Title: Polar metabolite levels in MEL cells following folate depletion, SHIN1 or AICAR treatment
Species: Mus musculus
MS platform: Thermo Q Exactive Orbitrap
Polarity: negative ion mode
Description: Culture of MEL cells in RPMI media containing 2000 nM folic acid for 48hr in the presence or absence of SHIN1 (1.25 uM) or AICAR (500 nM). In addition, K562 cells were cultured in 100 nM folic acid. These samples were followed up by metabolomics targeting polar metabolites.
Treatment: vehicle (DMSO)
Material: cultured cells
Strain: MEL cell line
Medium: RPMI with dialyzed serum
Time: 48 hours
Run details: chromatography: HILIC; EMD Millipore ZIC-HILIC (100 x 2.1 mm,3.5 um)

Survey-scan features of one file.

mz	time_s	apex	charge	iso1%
109.040	196	7.7e5	-	-
353.049	196	6.2e5	1	26
139.051	196	4.9e5	-	-
228.015	196	4.4e5	-	-
123.020	196	2.5e5	-	-
183.077	196	2.3e5	-	-
187.015	196	2.2e5	-	-
300.036	196	1.9e5	-	-
152.983	197	2.4e5	-	-
496.093	197	1.1e5	-	-
100.016	197	8.2e4	-	-
372.971	197	7.8e4	-	-
216.033	197	7.7e4	-	-
140.035	200	4.8e5	-	-
196.061	200	3.7e5	-	-
257.030	200	3.7e5	-	-
317.051	200	3.1e5	-	-
299.040	200	2.2e5	-	-
128.011	200	1.3e5	-	-
216.023	200	1.2e5	-	-
285.083	200	1.1e5	-	-
439.099	200	9.7e4	-	-
365.091	200	9.1e4	-	-
242.049	200	8.2e4	-	-
383.073	200	7.7e4	-	-
170.993	200	7.4e4	-	-
320.067	202	8.2e5	-	-
151.051	202	6.4e5	-	-
362.078	202	5.3e5	-	-
163.025	202	5.1e5	-	-
349.058	202	4.1e5	-	-
451.083	202	3.3e5	1	17
433.079	202	3.0e5	-	-
351.056	202	2.5e5	-	-
393.085	202	2.4e5	-	-
207.051	202	2.4e5	-	-
229.082	202	2.1e5	-	-
247.026	202	1.9e5	-	-
124.040	202	1.8e5	-	-
335.042	202	1.7e5	-	-
99.045	202	1.4e5	-	-
259.056	202	1.4e5	-	-
234.025	202	1.4e5	-	-
420.079	202	1.2e5	-	-
234.061	202	1.2e5	-	-
158.022	202	1.1e5	-	-
357.093	202	1.1e5	-	-
435.093	202	1.1e5	-	-
406.080	202	1.0e5	-	-
303.072	202	9.5e4	-	-
143.046	202	8.6e4	-	-
298.942	202	8.5e4	-	-
463.089	202	7.7e4	-	-
619.039	203	2.2e5	-	-
189.004	203	1.1e5	-	-
171.041	203	7.6e4	-	-
230.030	204	3.0e5	-	-
290.944	204	2.4e5	-	-
277.056	204	1.2e5	-	-
165.030	204	1.1e5	-	-
377.084	204	8.6e4	-	-
171.077	204	8.4e4	-	-
268.057	204	7.0e4	-	-
874.676	204	6.8e4	-	-
405.028	206	8.0e5	-	-
82.030	206	2.5e5	-	-
253.019	206	2.2e5	-	-
124.051	206	2.2e5	-	-
86.025	206	2.0e5	-	-
345.063	206	1.8e5	-	-
261.024	206	1.0e5	-	-
422.057	206	8.3e4	-	-
187.093	206	6.6e4	-	-
91.040	207	9.1e5	-	-
365.036	207	4.4e5	-	-
306.088	207	4.1e5	-	-
158.045	207	3.4e5	-	-
213.001	207	3.2e5	-	-
77.024	207	2.9e5	-	-
96.977	207	2.5e5	-	-
129.055	207	2.2e5	-	-
73.029	207	2.1e5	-	-
166.998	207	2.0e5	-	-
277.073	207	1.9e5	-	-
131.035	207	1.5e5	-	-
360.074	207	1.1e5	-	-
286.104	207	1.0e5	-	-
421.002	207	9.5e4	-	-
329.062	207	7.2e4	-	-
521.092	207	6.9e4	-	-
194.996	207	6.6e4	-	-
90.028	209	7.7e5	-	-
173.056	209	2.8e5	-	-
107.061	209	2.7e5	-	-
217.035	209	2.1e5	-	-
74.001	209	2.1e5	-	-
91.028	209	2.0e5	-	-
254.078	209	1.6e5	-	-
203.067	209	1.5e5	-	-
89.027	209	1.3e5	-	-
